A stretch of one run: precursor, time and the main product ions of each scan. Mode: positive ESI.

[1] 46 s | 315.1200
strong (>30%): 149.0614
medium (5-30%): 105.0349 247.0262 150.0720 135.0635 274.0234 86.0938 95.0485 250.1086 139.0360

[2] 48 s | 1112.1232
strong (>30%): 191.1185 160.0761
medium (5-30%): 192.1212 148.0749 191.0896
weak (<5%): 161.0792

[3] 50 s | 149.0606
strong (>30%): 149.0603
medium (5-30%): 102.9704 120.0818 129.9760 97.0071 131.9993
weak (<5%): 126.9729

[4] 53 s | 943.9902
strong (>30%): 943.9931
medium (5-30%): 289.0932 549.1075 407.0219 693.9446 490.1397 415.9701 577.0500 829.4584 695.9219

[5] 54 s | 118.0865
strong (>30%): 118.0856
medium (5-30%): 81.9459

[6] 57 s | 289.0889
strong (>30%): 289.0923
medium (5-30%): 243.0447 215.0609 229.0870 147.0353 172.0789 243.8578 270.0925 184.0638 282.9270

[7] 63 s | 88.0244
strong (>30%): 86.0061
medium (5-30%): 86.3608

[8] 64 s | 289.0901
strong (>30%): 289.0930
medium (5-30%): 271.0943 230.0980 285.0183 284.9137 135.0857 258.9428 267.0652 143.0093 243.0472

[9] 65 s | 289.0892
strong (>30%): 289.0884 243.0515
medium (5-30%): 271.0834 153.0581 247.0222 206.9804 143.0008 229.0849 181.9946 177.0034

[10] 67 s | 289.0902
strong (>30%): 289.0891
medium (5-30%): 243.0538
weak (<5%): 229.0841 271.0723 134.0158 267.0377 130.9911 250.9708 251.0627 271.3363

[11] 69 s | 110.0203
strong (>30%): 87.0045 96.0089
medium (5-30%): 86.0260

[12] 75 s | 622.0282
strong (>30%): 622.0281
medium (5-30%): 289.0896 325.1005 373.9608 540.0070 254.9277 320.2025 455.9833 530.9644
weak (<5%): 244.9406

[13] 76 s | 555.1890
strong (>30%): 289.0900
medium (5-30%): 243.0495 287.0743 290.0948
weak (<5%): 420.1223

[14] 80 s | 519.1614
strong (>30%): 205.0962 188.0709
medium (5-30%): 146.0606 206.0995 159.0938
weak (<5%): 289.0833 290.0873 498.4921 517.1991

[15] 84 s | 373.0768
strong (>30%): 163.0400 147.0453
medium (5-30%): 137.0612 145.0297 127.0371 289.0527 371.1346 165.0511 192.0680 106.0301

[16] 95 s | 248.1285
strong (>30%): 248.1313 177.0558
medium (5-30%): 145.0292 177.9706 146.0329 157.1052 175.0831 229.0876 147.0471 155.9802

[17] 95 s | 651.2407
strong (>30%): 265.1546 177.0555
medium (5-30%): 337.0539 266.1566 145.0287 178.0587
weak (<5%): 248.1285 651.2421

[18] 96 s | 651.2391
strong (>30%): 265.1541 177.0548 651.2393
medium (5-30%): 266.1570 337.0531 169.0964 178.0581 152.0709 337.1135 649.2346

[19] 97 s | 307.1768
strong (>30%): 307.1750 177.0551
medium (5-30%): 145.0295 178.0612 114.1028
weak (<5%): 149.0604 131.1319 290.1482 117.0343 174.9714

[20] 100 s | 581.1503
strong (>30%): 329.0670 581.1475 449.1046 299.0523 413.0842
medium (5-30%): 431.0908 353.0669 300.0644 330.0663 177.0526

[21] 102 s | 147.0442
strong (>30%): 147.0419
medium (5-30%): 130.0043 119.0482

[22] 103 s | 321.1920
strong (>30%): 321.1947 177.0557
medium (5-30%): 128.1176 145.0285 247.1478 193.0509 89.1091 248.1274 304.1647 246.1244

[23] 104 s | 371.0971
strong (>30%): 147.0442 177.0553
medium (5-30%): 268.0822 119.0493 148.0450 124.0397 117.0339 149.0632 250.0660
weak (<5%): 249.9725

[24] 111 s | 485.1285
strong (>30%): 323.0742 217.0480 263.0534 187.0397
medium (5-30%): 189.0535 341.0866 161.0604 149.0567 447.4712 264.1497

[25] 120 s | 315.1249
strong (>30%): 149.0592
medium (5-30%): 207.0647 127.0445 195.0668 105.0365 141.1314 177.0535 153.0600 87.0440 267.0015

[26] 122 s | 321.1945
strong (>30%): 177.0542 321.1902
medium (5-30%): 178.0586 124.0705 164.0585 161.0047 148.9150 289.1183 88.0495 319.1468

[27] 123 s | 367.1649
strong (>30%): 367.1630 147.0437
medium (5-30%): 177.0540 119.0499 322.1008 207.0633 365.1360 186.0554 203.0847 184.0741

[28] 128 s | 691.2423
strong (>30%): 357.1165
medium (5-30%): 358.1209 207.0661 489.0504 266.0756 359.1117 206.0475 689.1929 689.2953 263.1287

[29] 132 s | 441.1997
strong (>30%): 441.2046
medium (5-30%): 152.0741 139.0414 147.0791 374.0643 149.9873 191.1060 107.0748 169.0981 175.0935

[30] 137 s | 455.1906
strong (>30%): 189.1281
medium (5-30%): 207.1315 123.1193 437.1802 145.1015 153.1253
weak (<5%): 219.0157 149.1048 190.1297 81.0720

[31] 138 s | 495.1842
strong (>30%): 289.0561 163.0439
medium (5-30%): 147.0500 195.1176 287.0985 373.1544 493.5976 415.1178 493.1560 168.0725

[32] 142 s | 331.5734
strong (>30%): 149.0596 320.0585
medium (5-30%): 214.0129 274.0213 271.0580 319.0666 234.9915 310.0410 167.1050 186.9696

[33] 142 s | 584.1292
strong (>30%): 584.1282 437.0854 455.0929 207.0671 273.0751 313.0727 417.0507
medium (5-30%): 489.0717 209.0800 387.0444

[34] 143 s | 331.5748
strong (>30%): 149.0615 151.0383 313.0743
medium (5-30%): 319.0467 207.0637 237.0279 196.1596 177.0578 253.0324 206.0680

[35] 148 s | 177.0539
strong (>30%): 177.0545
medium (5-30%): 145.0251 117.0272 130.0445 157.9984 144.0962 131.0527 149.0505

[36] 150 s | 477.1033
strong (>30%): 163.0391
medium (5-30%): 164.0415 249.0627 209.1565 135.0459 227.1631 145.0266 105.0190 123.1187
weak (<5%): 191.1337

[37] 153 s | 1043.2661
strong (>30%): 287.0551 595.1678
medium (5-30%): 288.0572 449.1082 596.1708 271.0649
weak (<5%): 597.1689 463.1276

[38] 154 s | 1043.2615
strong (>30%): 287.0553 595.1653 288.0600
medium (5-30%): 596.1677 449.1063 450.1229 652.1309 464.1306 749.2205 271.0577

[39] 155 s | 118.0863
strong (>30%): 118.0876
weak (<5%): 91.0543

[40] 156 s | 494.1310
strong (>30%): 207.0651 163.0388
medium (5-30%): 175.0412 127.0373 208.0687 393.1004 369.1204 85.0304 164.0425 179.0695

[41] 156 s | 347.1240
strong (>30%): 311.1062 153.0226 147.0429 283.1121 91.0478 273.0864 187.1488 293.0370 179.0722 312.1039

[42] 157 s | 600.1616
strong (>30%): 273.0784 446.1073 600.1601
medium (5-30%): 365.0551 153.0197 347.0404 129.0569 85.0294 274.0787 331.0984

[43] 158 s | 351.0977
strong (>30%): 328.0818 273.0753 153.0191
medium (5-30%): 319.0795 237.0297 329.0867 127.0414 219.0160 154.0220 310.0725

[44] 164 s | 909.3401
strong (>30%): 273.0757
medium (5-30%): 274.0796 153.0189 581.1837
weak (<5%): 419.1349 147.0671 582.1852

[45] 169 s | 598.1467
strong (>30%): 271.0606
medium (5-30%): 363.0369 345.0268 579.1695 272.0650 327.0155 273.0728 346.0297 580.1753
weak (<5%): 129.0566

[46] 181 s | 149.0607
strong (>30%): 149.0593
medium (5-30%): 105.0293 127.9985 103.0551 121.1044

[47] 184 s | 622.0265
strong (>30%): 622.0317
medium (5-30%): 317.0709 177.0562 539.9992 341.2749 137.0611 305.2499
weak (<5%): 199.1441 247.9366 339.2521

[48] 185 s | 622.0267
strong (>30%): 622.0267
medium (5-30%): 477.9858 317.0741 153.1291 351.9608 274.9294 365.0579 540.0020 620.2814 167.1041

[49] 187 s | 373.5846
strong (>30%): 273.0755 153.0183
medium (5-30%): 203.0204 274.0812 147.0451 319.0763 219.0196 310.0681 365.0695 154.0236

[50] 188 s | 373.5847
strong (>30%): 273.0762 153.0179 365.0795
medium (5-30%): 203.0231 274.0747 319.0768 221.0317 185.0176 170.9984 347.0612

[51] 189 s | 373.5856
strong (>30%): 273.0772 153.0162
medium (5-30%): 365.0810 231.0176 255.0168 347.0682 237.0282 291.0405 155.0136 356.2817

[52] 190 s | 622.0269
strong (>30%): 622.0280
medium (5-30%): 317.0666 558.0241 248.9794 267.9456 191.9654 540.0117 258.2744 243.9379 139.1160

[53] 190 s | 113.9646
strong (>30%): 113.9646 90.9459

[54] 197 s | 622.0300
strong (>30%): 622.0263
medium (5-30%): 207.0652 175.0421 317.0591 485.1505 95.0867 97.0279 540.0084 331.9537 159.0404

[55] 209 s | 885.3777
strong (>30%): 885.3789
medium (5-30%): 330.1476 157.0991 146.0625 217.1364 177.0559 261.1235 701.3117 579.2524 449.1601

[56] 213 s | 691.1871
strong (>30%): 207.0653
medium (5-30%): 175.0389 208.0686
weak (<5%): 491.3176 179.0705 691.1911 251.0796 640.6366

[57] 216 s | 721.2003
strong (>30%): 207.0663
medium (5-30%): 147.0445 175.0402 208.0666 651.1533 652.1588 263.0455
weak (<5%): 271.0631 389.0886 153.0151

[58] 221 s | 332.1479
strong (>30%): 149.0599
medium (5-30%): 150.0596 300.8934 194.0717 165.1272 105.0338 97.0645 190.0527 261.2193 261.1831

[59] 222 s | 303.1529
strong (>30%): 303.1532
medium (5-30%): 249.9664 189.0594 192.0988 231.0903
weak (<5%): 156.9853 225.1037 250.1049 165.0236 279.0949

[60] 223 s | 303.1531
strong (>30%): 303.1523
medium (5-30%): 294.1394
weak (<5%): 148.1142 253.0740 299.1032 268.1603 274.1617 285.1555 164.0699 245.1296

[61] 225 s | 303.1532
strong (>30%): 303.1531
medium (5-30%): 294.1480
weak (<5%): 251.1285 202.0996 217.0806 258.1195 172.0885 273.0392 210.0792 267.9416

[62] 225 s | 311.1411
strong (>30%): 311.1383
medium (5-30%): 110.9726 246.0082 257.0996 278.0381 274.0966 302.1318 196.0781 248.1170 269.0652

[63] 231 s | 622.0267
strong (>30%): 622.0316
medium (5-30%): 540.0008 287.9525 619.2177 243.1048 328.9591 243.9385 587.3032
weak (<5%): 331.9601 569.2527

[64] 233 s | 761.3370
strong (>30%): 761.3366
medium (5-30%): 733.3415 734.3514
weak (<5%): 737.1623 286.1494 717.3521 215.1091 529.2590 456.1676 355.1191

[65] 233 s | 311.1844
strong (>30%): 311.1846
medium (5-30%): 300.1293 248.9002 287.1407 144.0772 93.0308 292.9398 121.0677 266.9176 167.0347

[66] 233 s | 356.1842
strong (>30%): 356.1873
medium (5-30%): 163.0381 314.1799 337.1025 153.1234 93.0720 223.0300 81.0708 329.0664 166.9477

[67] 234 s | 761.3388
strong (>30%): 761.3394
medium (5-30%): 733.3378
weak (<5%): 740.3659 737.1595 734.3533 149.0625 677.3232 409.1758 153.0210 676.3232

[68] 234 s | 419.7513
strong (>30%): 419.7504
medium (5-30%): 315.1929 297.6929 130.0650 346.2314 406.7607 389.6621 273.1823 346.2083 171.1131

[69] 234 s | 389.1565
strong (>30%): 389.1564
medium (5-30%): 130.0672 170.0591
weak (<5%): 361.8474 215.0958 309.1234 368.0716 81.0713 159.0904 338.2722

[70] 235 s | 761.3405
strong (>30%): 761.3399
weak (<5%): 733.3548 529.2577 734.3400 758.3474 759.3372 676.3255 740.3755 741.3651 737.1605

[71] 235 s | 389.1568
strong (>30%): 389.1557 130.0650
medium (5-30%): 387.1427 361.6726 292.0678 231.1728 373.1629 336.1043 360.6559 177.0494

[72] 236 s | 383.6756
strong (>30%): 383.6780
medium (5-30%): 375.1772 360.2618 374.6670 225.0571 261.1462 236.7687 340.1638 247.1251 260.1394

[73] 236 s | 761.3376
strong (>30%): 761.3381
medium (5-30%): 733.3389
weak (<5%): 676.3195 734.3450 758.3302 325.1004 741.3829 620.2949 410.1877 177.0540

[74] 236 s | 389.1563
strong (>30%): 389.1559 130.0673
medium (5-30%): 177.0561 293.0672 325.1209 387.1511 101.0592 237.0042 278.9816 229.1538

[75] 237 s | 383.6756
strong (>30%): 383.6783
medium (5-30%): 369.6837 211.0003 342.9760 369.1447 345.2114 307.6685 313.1490 290.1189 307.1133

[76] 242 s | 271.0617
strong (>30%): 271.0593
medium (5-30%): 230.9939 137.1278 81.0728 95.0860 177.0172 250.9494 212.9537 171.0462 179.1774

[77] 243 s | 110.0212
strong (>30%): 96.0103 87.0063 110.0186 95.9893

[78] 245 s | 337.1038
strong (>30%): 337.1027
weak (<5%): 314.1563 285.0762 186.9247 335.1854 80.9458 293.0797 230.0641 321.2172 335.1579

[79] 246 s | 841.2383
strong (>30%): 391.1015 838.4834
medium (5-30%): 839.4948 361.0555 391.0619 392.1115 271.0824 340.9298 220.0852 289.0872

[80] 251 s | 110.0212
strong (>30%): 87.0035 99.0127 110.0179
medium (5-30%): 96.0072 104.0353 77.9993 91.9464

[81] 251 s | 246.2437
strong (>30%): 246.2416
medium (5-30%): 170.9569
weak (<5%): 189.0484 135.1181 131.0500 228.2415 229.2374 239.9410 228.2220

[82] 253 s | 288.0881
strong (>30%): 273.0641
medium (5-30%): 230.0494 245.0670 204.7913 286.1249 192.0193 216.0644 190.0449 191.0018 246.0303

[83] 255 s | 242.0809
strong (>30%): 242.0792
medium (5-30%): 227.0603 215.0628 167.0747 199.9945 201.0591 189.0870 211.1364 211.0763 128.0624

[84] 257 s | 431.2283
strong (>30%): 431.2257 111.0433
medium (5-30%): 187.0979 245.1374 129.0590 373.1830 271.0618 253.0189 159.1227 121.0287

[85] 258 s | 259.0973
strong (>30%): 229.0505 243.1001
medium (5-30%): 252.9637 171.9682 158.9957 213.0529 235.2469 244.0820 202.0662 93.0690

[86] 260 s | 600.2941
strong (>30%): 600.2948 179.0486 275.1987
medium (5-30%): 162.0243 308.0948 293.2078 130.0526 273.1862 163.0371 239.1780

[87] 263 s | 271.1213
strong (>30%): 257.0721 258.0770 168.0500 257.0409
medium (5-30%): 92.9165 161.1348 253.1040 219.1786 192.0456 177.0095

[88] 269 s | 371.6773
strong (>30%): 371.6762
medium (5-30%): 349.6677 327.6539 340.6601 341.1613 350.1657 259.0656
weak (<5%): 341.6550 262.1297 292.1438

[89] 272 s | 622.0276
strong (>30%): 622.0280
medium (5-30%): 395.1161 203.0319 558.0157 247.9332 247.9199 477.9830 446.2485 291.9119 475.9948

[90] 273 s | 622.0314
strong (>30%): 622.0248
medium (5-30%): 540.0143 558.0379 351.9549 393.9646 247.9330 203.0345 230.9186 249.1933 477.9856

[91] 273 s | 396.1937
strong (>30%): 396.1931
medium (5-30%): 382.1911
weak (<5%): 388.2133 394.6701 382.7030 268.1389 393.9832 251.1136 330.8939 311.0650

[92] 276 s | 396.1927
strong (>30%): 396.1948
medium (5-30%): 373.6778 249.9871 388.1801 203.0353 371.0266 237.1123 265.1259 375.4530 331.6548

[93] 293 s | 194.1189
strong (>30%): 194.1194
medium (5-30%): 135.0417 161.0354 133.0297 95.0504 170.0436 150.0622 171.0030 116.9335 169.9907

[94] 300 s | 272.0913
strong (>30%): 272.0901 257.0669
medium (5-30%): 255.1650 258.0673 222.1348 229.1089 229.0662 174.9007 256.0540 203.0478

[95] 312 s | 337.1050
strong (>30%): 337.1050
weak (<5%): 335.0751 264.0244 277.1449 198.8823 321.1347 143.0749 166.0835 169.0511 335.2147

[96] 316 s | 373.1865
strong (>30%): 373.1890 187.0951
medium (5-30%): 345.0624 129.0556 360.0859 111.0438 245.1367 327.0538 169.0863 227.1320

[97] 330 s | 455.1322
strong (>30%): 455.1278 229.0834
medium (5-30%): 425.0813 175.0424 426.0851 440.1017 440.9029 373.8189 230.0913 426.1125

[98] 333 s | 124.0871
strong (>30%): 124.0872
medium (5-30%): 84.9599

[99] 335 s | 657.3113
strong (>30%): 657.3091
medium (5-30%): 413.1786 227.0909 453.2115 414.1739 245.1399
weak (<5%): 423.8152 267.1126 243.9336 128.9754

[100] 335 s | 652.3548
strong (>30%): 245.1368 617.3250 431.2277 652.3528 227.1333 337.1106 559.2743 413.1789 618.3140 187.1015

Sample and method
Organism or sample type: Citrus sinensis
MS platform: maXis 4G
Preparation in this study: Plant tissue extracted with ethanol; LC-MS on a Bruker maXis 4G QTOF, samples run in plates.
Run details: hlb disease rating: 2; genotype: rootstock: 897 (Cleo x Flying Dragon Trifoliate); strain: Ruby Red; health: Survivor; material: Leaf
Data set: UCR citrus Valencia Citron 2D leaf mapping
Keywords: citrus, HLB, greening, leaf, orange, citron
